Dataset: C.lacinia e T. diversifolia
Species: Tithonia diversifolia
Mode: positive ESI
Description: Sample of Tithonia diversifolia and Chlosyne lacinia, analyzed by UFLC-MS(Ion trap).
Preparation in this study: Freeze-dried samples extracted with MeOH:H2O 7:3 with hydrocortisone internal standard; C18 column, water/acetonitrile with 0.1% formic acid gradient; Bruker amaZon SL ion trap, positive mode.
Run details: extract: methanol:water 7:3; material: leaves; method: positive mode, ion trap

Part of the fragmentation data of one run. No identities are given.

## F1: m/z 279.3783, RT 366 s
mz[149.106]=74
mz[201.104]=13
mz[205.133]=39
mz[215.096]=7
mz[219.146]=100
mz[223.120]=4

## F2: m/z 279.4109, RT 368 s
mz[149.134]=92
mz[167.086]=4
mz[201.104]=21
mz[205.144]=35
mz[219.122]=100
mz[243.212]=6
mz[261.165]=4

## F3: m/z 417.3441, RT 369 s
mz[123.146]=7
mz[169.220]=100
mz[169.826]=4
mz[179.179]=6
mz[183.023]=6
mz[186.921]=6
mz[187.132]=3
mz[189.127]=19
mz[193.211]=3
mz[213.140]=22
mz[217.245]=20
mz[231.074]=36
mz[233.086]=7
mz[235.086]=5
mz[249.112]=34
mz[261.086]=7
mz[271.086]=5
mz[277.148]=8
mz[287.304]=5
mz[295.142]=3
mz[301.211]=3
mz[305.179]=3
mz[308.086]=4
mz[311.215]=9
mz[319.179]=5
mz[339.117]=5
mz[346.117]=6
mz[347.274]=4
mz[355.211]=12
mz[363.211]=5
mz[399.249]=73

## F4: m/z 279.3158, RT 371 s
mz[149.121]=73
mz[201.152]=24
mz[205.138]=54
mz[219.138]=100
mz[261.115]=9

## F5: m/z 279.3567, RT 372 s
mz[149.108]=92
mz[191.060]=12
mz[201.105]=18
mz[205.118]=50
mz[219.117]=100
mz[221.090]=4
mz[261.254]=4

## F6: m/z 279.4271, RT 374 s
mz[149.103]=51
mz[201.094]=8
mz[205.097]=22
mz[219.114]=100
mz[261.265]=4

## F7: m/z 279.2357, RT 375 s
mz[149.102]=82
mz[191.131]=7
mz[201.126]=10
mz[205.123]=50
mz[219.120]=100
mz[222.992]=3
mz[224.964]=3
mz[243.232]=4
mz[250.961]=3
mz[261.155]=7

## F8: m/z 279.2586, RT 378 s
mz[149.099]=100
mz[167.170]=5
mz[191.054]=3
mz[201.082]=18
mz[205.109]=38
mz[219.109]=84
mz[223.148]=5
mz[243.164]=6
mz[251.117]=4
mz[261.227]=12

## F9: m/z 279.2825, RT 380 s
mz[149.148]=77
mz[201.148]=23
mz[205.122]=20
mz[215.242]=3
mz[219.122]=100
mz[223.104]=3
mz[261.178]=4

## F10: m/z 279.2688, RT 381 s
mz[149.085]=100
mz[201.111]=21
mz[205.164]=26
mz[215.273]=4
mz[219.108]=62
mz[251.113]=5
mz[261.205]=5

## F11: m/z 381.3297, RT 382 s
mz[135.095]=7
mz[147.179]=7
mz[149.169]=9
mz[155.182]=7
mz[161.167]=20
mz[163.124]=11
mz[165.138]=8
mz[166.173]=4
mz[169.172]=17
mz[171.176]=8
mz[173.153]=6
mz[179.118]=7
mz[181.139]=27
mz[184.140]=9
mz[187.181]=24
mz[189.132]=4
mz[197.202]=52
mz[199.185]=15
mz[201.132]=26
mz[203.166]=14
mz[205.230]=9
mz[207.179]=9
mz[215.178]=99
mz[225.160]=18
mz[229.122]=13
mz[233.191]=14
mz[243.214]=100
mz[247.146]=8
mz[257.199]=14
mz[261.207]=74
mz[267.273]=4
mz[275.225]=45
mz[279.194]=7
mz[293.141]=8
mz[295.211]=5
mz[363.254]=10

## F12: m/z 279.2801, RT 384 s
mz[149.112]=90
mz[191.148]=3
mz[201.085]=10
mz[205.075]=57
mz[205.255]=6
mz[219.114]=100
mz[233.210]=4
mz[243.193]=8

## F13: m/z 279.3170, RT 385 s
mz[149.109]=100
mz[195.211]=4
mz[201.188]=7
mz[205.096]=31
mz[219.126]=66
mz[223.198]=6

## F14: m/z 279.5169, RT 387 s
mz[149.122]=67
mz[179.086]=4
mz[187.198]=5
mz[201.125]=22
mz[205.123]=53
mz[215.117]=5
mz[219.141]=100

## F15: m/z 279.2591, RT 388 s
mz[149.127]=100
mz[201.105]=12
mz[205.110]=48
mz[219.123]=62
mz[223.175]=16
mz[261.198]=5

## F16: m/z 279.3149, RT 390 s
mz[149.071]=100
mz[201.039]=6
mz[205.071]=35
mz[219.130]=96
mz[223.170]=4

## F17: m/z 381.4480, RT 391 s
mz[135.176]=9
mz[141.169]=7
mz[149.016]=12
mz[161.105]=16
mz[163.177]=12
mz[169.189]=32
mz[171.194]=26
mz[171.992]=6
mz[179.079]=17
mz[181.217]=39
mz[183.223]=8
mz[187.175]=17
mz[191.117]=4
mz[197.205]=56
mz[201.125]=23
mz[203.146]=18
mz[205.130]=18
mz[210.118]=6
mz[215.173]=79
mz[217.151]=11
mz[219.184]=12
mz[225.171]=42
mz[229.199]=9
mz[233.210]=13
mz[243.168]=92
mz[247.201]=15
mz[257.079]=9
mz[261.201]=100
mz[265.239]=7
mz[275.232]=38
mz[279.293]=11
mz[293.284]=10
mz[311.305]=7
mz[331.235]=5
mz[349.211]=4
mz[363.204]=15

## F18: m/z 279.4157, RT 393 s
mz[149.137]=55
mz[160.179]=4
mz[201.128]=13
mz[205.133]=41
mz[219.110]=100
mz[261.242]=4

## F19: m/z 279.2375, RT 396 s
mz[149.109]=84
mz[191.119]=3
mz[199.086]=8
mz[201.166]=23
mz[205.138]=41
mz[219.141]=100
mz[223.180]=8
mz[247.179]=4
mz[261.304]=4

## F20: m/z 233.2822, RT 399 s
mz[131.140]=4
mz[133.124]=5
mz[137.101]=5
mz[151.054]=4
mz[169.211]=5
mz[175.210]=5
mz[187.243]=84
mz[189.179]=6
mz[205.183]=11
mz[212.086]=11
mz[215.199]=100

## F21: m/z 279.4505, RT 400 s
mz[149.113]=96
mz[201.143]=15
mz[205.158]=54
mz[215.229]=8
mz[219.128]=100

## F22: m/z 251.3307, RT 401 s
mz[143.165]=4
mz[147.185]=4
mz[159.170]=10
mz[161.201]=3
mz[163.208]=4
mz[169.165]=4
mz[187.232]=10
mz[197.242]=4
mz[215.227]=4
mz[233.222]=100

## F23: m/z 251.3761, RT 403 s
mz[153.159]=4
mz[157.163]=3
mz[159.150]=22
mz[171.181]=3
mz[197.242]=4
mz[233.201]=100

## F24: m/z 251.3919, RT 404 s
mz[155.168]=3
mz[159.177]=11
mz[161.157]=4
mz[173.195]=5
mz[187.193]=15
mz[191.149]=3
mz[197.199]=4
mz[215.100]=4
mz[233.211]=100

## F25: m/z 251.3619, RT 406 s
mz[135.123]=4
mz[157.163]=5
mz[159.175]=10
mz[173.222]=5
mz[187.201]=12
mz[233.209]=100

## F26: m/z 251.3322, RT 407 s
mz[121.162]=3
mz[129.148]=4
mz[155.146]=7
mz[159.123]=9
mz[182.180]=6
mz[187.202]=11
mz[197.194]=4
mz[233.231]=100

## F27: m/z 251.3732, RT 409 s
mz[117.131]=3
mz[119.075]=4
mz[121.136]=3
mz[145.165]=10
mz[147.166]=5
mz[159.189]=19
mz[161.175]=7
mz[169.152]=6
mz[187.126]=10
mz[215.167]=5
mz[233.221]=100

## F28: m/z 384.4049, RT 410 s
mz[115.119]=6
mz[123.089]=4
mz[128.158]=13
mz[141.148]=40
mz[145.149]=9
mz[155.153]=5
mz[159.169]=32
mz[161.148]=6
mz[169.173]=7
mz[171.155]=7
mz[181.154]=5
mz[183.180]=29
mz[185.198]=10
mz[187.136]=34
mz[191.076]=13
mz[193.113]=10
mz[201.182]=9
mz[205.161]=100
mz[211.138]=22
mz[213.160]=5
mz[215.164]=6
mz[221.089]=4
mz[223.211]=6
mz[225.113]=4
mz[229.218]=11
mz[237.095]=5
mz[239.153]=8
mz[253.147]=4
mz[259.216]=6
mz[267.211]=7
mz[271.180]=5
mz[277.180]=5
mz[313.198]=20
mz[330.934]=5
mz[349.174]=63
mz[367.256]=10

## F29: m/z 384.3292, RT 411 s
mz[115.155]=19
mz[128.147]=7
mz[129.154]=13
mz[141.178]=38
mz[144.152]=9
mz[145.179]=16
mz[155.170]=10
mz[157.180]=17
mz[159.162]=86
mz[161.105]=12
mz[165.138]=23
mz[167.144]=8
mz[169.177]=19
mz[171.171]=7
mz[181.143]=7
mz[183.168]=61
mz[185.176]=15
mz[187.153]=71
mz[195.172]=14
mz[197.171]=18
mz[199.187]=17
mz[201.095]=7
mz[205.166]=100
mz[207.140]=10
mz[211.108]=27
mz[213.086]=7
mz[221.139]=12
mz[227.151]=8
mz[229.174]=19
mz[231.174]=16
mz[239.133]=9
mz[249.259]=7
mz[267.199]=21
mz[271.159]=8
mz[331.127]=10
mz[349.210]=79

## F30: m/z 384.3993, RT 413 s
mz[129.155]=11
mz[131.160]=38
mz[153.114]=7
mz[157.185]=12
mz[159.170]=47
mz[169.141]=19
mz[171.153]=12
mz[173.183]=11
mz[179.168]=10
mz[181.144]=7
mz[183.145]=31
mz[185.133]=13
mz[187.164]=41
mz[189.180]=8
mz[193.169]=6
mz[197.194]=13
mz[199.159]=10
mz[205.199]=89
mz[209.163]=11
mz[211.101]=15
mz[213.171]=20
mz[217.245]=7
mz[219.087]=7
mz[223.168]=6
mz[229.199]=14
mz[231.142]=8
mz[234.055]=8
mz[241.130]=14
mz[243.123]=8
mz[249.189]=9
mz[253.103]=7
mz[265.160]=10
mz[267.205]=6
mz[295.138]=9
mz[331.218]=11
mz[349.198]=100

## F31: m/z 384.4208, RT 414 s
mz[128.147]=17
mz[133.139]=17
mz[141.173]=67
mz[145.189]=16
mz[157.060]=15
mz[159.173]=77
mz[169.178]=27
mz[171.148]=21
mz[173.221]=21
mz[179.156]=22
mz[183.152]=47
mz[185.236]=24
mz[187.151]=55
mz[197.165]=12
mz[199.045]=21
mz[201.162]=21
mz[205.181]=100
mz[207.166]=20
mz[211.120]=26
mz[213.084]=23
mz[222.180]=13
mz[225.104]=24
mz[227.154]=39
mz[229.121]=20
mz[237.178]=24
mz[239.137]=15
mz[249.153]=13
mz[255.135]=17
mz[259.117]=12
mz[261.178]=27
mz[271.162]=19
mz[289.215]=26
mz[308.148]=16
mz[331.199]=30
mz[349.182]=83
mz[367.327]=15

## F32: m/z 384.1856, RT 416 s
mz[121.095]=12
mz[128.151]=11
mz[143.167]=8
mz[145.165]=29
mz[159.206]=46
mz[169.155]=49
mz[171.152]=12
mz[177.144]=20
mz[179.164]=9
mz[183.128]=36
mz[185.166]=11
mz[187.156]=37
mz[199.204]=12
mz[205.136]=63
mz[211.135]=28
mz[213.154]=11
mz[215.099]=9
mz[216.148]=9
mz[221.178]=8
mz[229.154]=17
mz[241.113]=17
mz[243.225]=20
mz[249.114]=10
mz[259.171]=23
mz[261.200]=20
mz[267.231]=9
mz[277.214]=9
mz[295.287]=13
mz[299.304]=9
mz[301.086]=11
mz[331.117]=9
mz[347.090]=13
mz[349.207]=100
mz[365.234]=36
mz[366.223]=8
mz[367.224]=22

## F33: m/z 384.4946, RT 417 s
mz[119.150]=11
mz[125.117]=10
mz[129.157]=33
mz[131.120]=51
mz[141.132]=74
mz[157.195]=22
mz[159.180]=60
mz[165.208]=21
mz[167.147]=15
mz[171.131]=25
mz[175.117]=10
mz[177.137]=19
mz[183.106]=17
mz[185.149]=12
mz[187.130]=83
mz[197.244]=13
mz[201.110]=23
mz[203.148]=16
mz[205.171]=100
mz[211.186]=11
mz[218.072]=15
mz[221.200]=16
mz[222.242]=21
mz[225.211]=12
mz[229.181]=13
mz[232.188]=9
mz[249.180]=14
mz[253.054]=14
mz[255.188]=16
mz[259.242]=9
mz[262.211]=13
mz[331.114]=22
mz[348.196]=15
mz[349.160]=94
mz[366.358]=25
mz[367.227]=28

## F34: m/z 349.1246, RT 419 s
mz[105.141]=12
mz[141.185]=11
mz[143.117]=5
mz[145.131]=15
mz[153.179]=8
mz[159.187]=39
mz[160.148]=5
mz[167.211]=7
mz[169.217]=10
mz[173.211]=6
mz[179.228]=11
mz[195.207]=21
mz[201.170]=13
mz[205.206]=47
mz[207.233]=18
mz[209.180]=19
mz[211.130]=10
mz[213.148]=6
mz[215.150]=53
mz[219.086]=8
mz[221.242]=6
mz[225.198]=5
mz[229.091]=6
mz[233.255]=10
mz[235.071]=5
mz[241.086]=17
mz[243.183]=100
mz[253.168]=17
mz[259.085]=6
mz[261.176]=79
mz[267.088]=13
mz[271.056]=7
mz[279.232]=34
mz[283.179]=5
mz[313.256]=15
mz[330.117]=12

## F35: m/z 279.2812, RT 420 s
mz[149.132]=57
mz[201.113]=42
mz[205.110]=69
mz[219.073]=100
mz[220.148]=6
mz[243.168]=7

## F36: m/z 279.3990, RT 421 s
mz[149.146]=73
mz[167.126]=8
mz[201.106]=7
mz[205.138]=40
mz[219.138]=100
mz[223.101]=10
mz[233.133]=6
mz[251.119]=5
mz[258.211]=8
mz[261.215]=9

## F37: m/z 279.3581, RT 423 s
mz[149.126]=72
mz[173.117]=8
mz[201.063]=8
mz[205.171]=36
mz[219.115]=100
mz[223.148]=5
mz[251.214]=9

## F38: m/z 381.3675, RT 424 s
mz[128.171]=6
mz[135.136]=6
mz[145.175]=11
mz[153.148]=7
mz[163.056]=15
mz[165.142]=5
mz[166.053]=6
mz[174.844]=4
mz[175.181]=5
mz[179.122]=11
mz[181.126]=21
mz[183.162]=4
mz[187.179]=13
mz[191.215]=4
mz[193.119]=7
mz[197.173]=43
mz[201.195]=23
mz[205.055]=6
mz[214.148]=5
mz[215.181]=91
mz[217.194]=7
mz[219.162]=26
mz[221.152]=5
mz[225.172]=29
mz[229.086]=4
mz[233.195]=11
mz[243.157]=100
mz[247.161]=14
mz[261.138]=89
mz[275.200]=23
mz[279.153]=11
mz[293.251]=26
mz[331.211]=4
mz[363.328]=7
mz[364.305]=4

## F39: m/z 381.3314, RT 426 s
mz[145.190]=5
mz[155.169]=10
mz[157.151]=10
mz[161.129]=9
mz[172.148]=6
mz[173.194]=8
mz[175.108]=7
mz[179.227]=7
mz[181.182]=29
mz[184.156]=6
mz[185.148]=5
mz[187.164]=10
mz[193.202]=5
mz[197.182]=40
mz[199.229]=21
mz[200.124]=8
mz[201.189]=8
mz[203.182]=7
mz[205.185]=18
mz[215.163]=95
mz[217.220]=5
mz[219.153]=7
mz[221.109]=7
mz[225.150]=68
mz[233.178]=13
mz[243.169]=100
mz[247.240]=12
mz[257.164]=15
mz[261.192]=71
mz[275.159]=19
mz[279.180]=8
mz[293.183]=17
mz[319.211]=5
mz[349.086]=7
mz[363.301]=9
mz[371.742]=5

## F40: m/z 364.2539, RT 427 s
mz[147.150]=6
mz[187.096]=4
mz[197.242]=7
mz[208.179]=4
mz[237.211]=3
mz[244.134]=6
mz[275.182]=5
mz[280.333]=6
mz[301.148]=4
mz[311.162]=100
mz[329.181]=58
mz[331.148]=3
